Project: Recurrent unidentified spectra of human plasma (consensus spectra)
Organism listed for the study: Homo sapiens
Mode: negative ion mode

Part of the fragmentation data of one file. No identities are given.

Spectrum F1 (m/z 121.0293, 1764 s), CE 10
# m/z, I(rel)
121.0292, 100
120.0562, 2
120.8960, 1
119.9069, 1
119.9803, 1
120.0448, 1

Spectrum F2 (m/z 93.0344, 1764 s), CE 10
# m/z, I(rel)
93.0343, 100
90.9040, 1

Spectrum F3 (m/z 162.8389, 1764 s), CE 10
# m/z, I(rel)
162.8387, 100
125.8727, 1
118.9922, 1
118.9431, 1
73.0289, 1

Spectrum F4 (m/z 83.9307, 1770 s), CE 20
# m/z, I(rel)
83.9306, 100
83.0248, 6

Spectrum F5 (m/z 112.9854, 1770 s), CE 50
# m/z, I(rel)
68.9955, 100

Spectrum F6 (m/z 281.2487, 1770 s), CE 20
# m/z, I(rel)
281.2484, 100
107.9065, 2

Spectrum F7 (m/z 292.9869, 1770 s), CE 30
# m/z, I(rel)
89.0246, 100
157.0117, 17
112.9857, 6
156.8952, 4
224.9381, 4
156.9990, 3
180.9118, 3
178.9198, 3
219.8984, 3
90.0276, 2
152.9171, 2
146.9606, 1
174.9555, 1
162.9488, 1
135.9015, 1
166.9239, 1

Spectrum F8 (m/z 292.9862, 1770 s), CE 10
# m/z, I(rel)
157.0111, 100
89.0239, 17
224.9978, 7
112.9850, 6
203.9029, 4
247.8927, 4
156.8944, 3
158.0142, 3
224.8816, 3
224.9853, 2
178.9189, 2
274.9385, 2
174.9547, 2
166.9231, 1
164.9260, 1

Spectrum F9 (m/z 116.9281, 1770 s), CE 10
# m/z, I(rel)
116.9279, 100
71.0498, 1
99.9253, 1

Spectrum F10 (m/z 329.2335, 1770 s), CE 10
# m/z, I(rel)
329.2327, 100
192.9282, 2
261.8504, 2
146.9226, 1
182.8959, 1

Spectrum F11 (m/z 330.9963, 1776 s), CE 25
# m/z, I(rel)
263.0083, 100
218.9822, 30
172.9768, 22
235.0135, 14
217.0029, 11
190.9872, 10
89.0245, 7
200.8807, 5
264.0118, 5
104.9288, 5
148.9186, 5
172.9401, 4
238.9120, 4
92.9279, 4
216.9664, 4
234.9323, 4
276.8649, 3
174.9557, 3
286.9155, 3
218.8683, 3
214.9873, 3
262.8932, 3

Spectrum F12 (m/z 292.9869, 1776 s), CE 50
# m/z, I(rel)
89.0246, 100
152.9175, 12
128.9005, 4
129.0040, 4
78.9589, 3
68.9957, 2
136.9320, 2
90.0276, 2
138.9288, 2
118.8989, 2
118.9658, 2
156.9549, 1
180.9118, 1

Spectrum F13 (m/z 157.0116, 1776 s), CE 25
# m/z, I(rel)
89.0242, 100
57.9754, 2
128.9002, 2
88.9877, 2
129.0039, 1
99.9254, 1
90.0274, 1

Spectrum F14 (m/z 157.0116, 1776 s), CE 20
# m/z, I(rel)
89.0242, 100
88.9878, 2
128.9002, 2
57.9753, 1
129.0040, 1
90.0275, 1

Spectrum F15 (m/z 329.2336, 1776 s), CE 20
# m/z, I(rel)
329.2329, 100
146.9228, 2
173.8707, 1
238.9117, 1
102.9330, 1

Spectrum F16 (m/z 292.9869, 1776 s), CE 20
# m/z, I(rel)
157.0117, 100
89.0245, 97
112.9856, 12
156.8954, 10
219.8985, 9
203.9035, 7
174.9557, 7
224.9381, 7
178.9199, 6
180.9117, 5
162.9490, 4
238.8946, 3
264.9306, 3
166.9236, 3
135.9014, 3
117.9355, 3
246.9201, 3
164.9266, 3
158.0147, 3
248.9223, 1
90.0276, 1
274.9390, 1

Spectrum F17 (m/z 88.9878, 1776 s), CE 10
# m/z, I(rel)
88.9877, 100
60.9929, 44

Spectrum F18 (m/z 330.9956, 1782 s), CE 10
# m/z, I(rel)
263.0076, 100
218.9814, 18
330.9952, 10
264.0111, 5
284.9531, 4
194.9233, 4
262.9362, 2
148.9178, 2
286.9157, 2
262.8548, 2
174.9551, 2
238.9115, 1
284.9166, 1

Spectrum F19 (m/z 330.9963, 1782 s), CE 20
# m/z, I(rel)
263.0083, 100
218.9821, 26
172.9768, 5
264.0116, 5
235.0130, 3
234.9323, 3
238.9119, 3
148.9186, 3
262.8928, 3
286.9158, 3
216.9664, 3
104.9288, 2
217.0025, 2
190.9872, 2
174.9559, 2
172.9400, 2
218.8680, 2
302.8440, 2
200.8805, 1
89.0245, 1
92.9279, 1
194.9243, 1

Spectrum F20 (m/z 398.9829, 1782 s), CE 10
# m/z, I(rel)
330.9949, 100
263.0076, 70
286.9688, 20
218.9814, 20
330.8384, 12
398.9818, 11
262.9370, 3
331.9976, 3
330.8807, 2
330.9235, 2

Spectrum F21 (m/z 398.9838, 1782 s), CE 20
# m/z, I(rel)
263.0086, 100
218.9823, 44
330.9955, 7
330.8390, 7
264.0120, 5
262.9371, 5
194.9241, 5
174.9559, 4
268.8859, 4
326.8876, 3
148.9189, 3
92.9281, 3
286.9165, 2
331.8383, 2
263.8877, 2

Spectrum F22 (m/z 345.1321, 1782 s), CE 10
# m/z, I(rel)
345.1315, 100
277.1441, 99
278.1476, 12
197.1154, 11
299.2083, 10
208.9529, 4
254.8842, 3
276.9406, 3
316.2568, 1
218.9819, 1

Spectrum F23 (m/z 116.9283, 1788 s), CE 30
# m/z, I(rel)
116.9282, 100
99.9255, 99
100.9257, 5
71.0500, 3
73.0291, 1

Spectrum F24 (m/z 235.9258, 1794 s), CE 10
# m/z, I(rel)
145.9302, 100
101.9405, 38
235.9256, 12
166.9237, 7
188.9485, 4
190.9278, 3
144.9585, 2
162.8924, 1
146.9319, 1
